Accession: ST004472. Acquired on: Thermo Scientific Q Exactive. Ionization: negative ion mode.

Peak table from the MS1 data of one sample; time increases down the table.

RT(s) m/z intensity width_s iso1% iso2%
841 316.893 3.0e5 5 - -
841 79.957 2.0e5 12 - -
841 341.109 1.8e5 10 - -
843 760.078 1.0e6 6 24 -
843 603.003 9.8e5 6 - -
843 474.940 6.6e5 6 - -
843 376.906 6.2e5 6 - -
843 490.914 5.1e5 6 - -
843 300.049 5.0e5 7 - -
843 609.023 4.3e5 6 - -
843 276.940 4.1e5 6 - -
843 532.924 4.0e5 8 - -
843 436.946 3.7e5 6 - -
843 158.939 3.0e5 19 - -
843 568.057 2.8e5 10 - -
843 296.958 2.4e5 6 - -
843 401.129 2.0e5 11 - -
843 196.994 1.9e5 13 - -
843 280.927 1.5e5 6 - -
843 76.970 1.2e5 14 - -
844 196.983 8.4e5 10 - -
844 587.029 7.7e5 8 - -
844 360.932 7.3e5 6 - -
844 516.950 6.7e5 7 - -
844 323.028 5.9e5 7 - -
844 540.052 5.1e5 9 - -
844 252.485 5.0e5 6 - -
844 380.925 4.9e5 7 - -
844 120.016 4.8e5 22 - -
844 593.049 4.4e5 7 - -
844 540.911 3.5e5 4 - -
844 685.006 3.4e5 6 - -
844 376.042 3.1e5 8 - -
844 842.080 3.1e5 7 - -
844 197.048 2.8e5 28 - -
844 684.083 2.6e5 6 - -
844 227.065 2.4e5 8 - -
844 478.902 2.4e5 4 - -
844 304.061 2.0e5 7 - -
844 265.075 1.8e5 20 - -
844 176.983 1.7e5 6 - -
844 706.989 1.6e5 6 - -
844 600.932 1.6e5 6 - -
844 398.025 1.5e5 7 - -
844 240.973 1.4e5 8 - -
844 426.035 1.2e5 6 - -
846 282.948 9.4e5 7 - -
846 200.054 8.5e5 14 - -
846 338.066 6.4e5 8 - -
846 328.058 5.4e5 9 - -
846 442.934 5.0e5 7 - -
846 540.969 4.4e5 10 - -
846 236.015 3.7e5 9 - -
846 180.041 3.6e5 24 - -
846 180.037 3.6e5 23 - -
846 622.915 3.3e5 6 - -
846 704.918 3.0e5 5 - -
846 181.035 2.6e5 21 - -
846 410.061 2.4e5 9 - -
846 125.024 2.4e5 9 - -
846 283.028 2.2e5 9 - -
846 196.074 1.9e5 7 - -
846 121.041 1.9e5 8 - -
846 282.057 1.7e5 6 - -
846 236.999 1.3e5 9 - -
847 606.940 8.5e5 8 - -
847 142.996 7.8e5 42 - -
847 524.938 6.3e5 9 - -
847 337.082 5.8e5 8 - -
847 826.107 5.2e5 8 - -
847 598.953 4.7e5 9 - -
847 364.951 3.8e5 5 - -
847 359.064 3.3e5 8 - -
847 466.953 3.1e5 5 - -
847 261.059 2.9e5 8 - -
847 360.048 2.8e5 7 - -
847 545.980 2.5e5 5 - -
847 250.030 2.5e5 6 - -
847 441.067 2.3e5 4 - -
847 214.033 1.9e5 8 - -
847 296.952 1.8e5 10 - -
847 76.039 1.7e5 23 - -
847 627.981 1.7e5 8 - -
847 786.920 1.6e5 10 - -
847 204.970 1.5e5 8 - -
848 448.003 9.3e5 11 - -
848 688.944 7.4e5 8 - -
848 530.005 6.9e5 11 - -
848 770.947 6.8e5 7 - -
848 680.957 4.6e5 10 - -
848 82.003 3.4e5 8 - -
848 368.976 3.4e5 9 - -
848 350.044 3.1e5 11 - -
848 630.959 2.7e5 7 - -
848 712.961 2.5e5 5 - -
848 401.091 2.4e5 6 - -
848 156.028 2.4e5 13 - -
848 258.047 2.4e5 8 - -
848 514.047 2.2e5 12 - -
848 388.984 2.2e5 6 - -
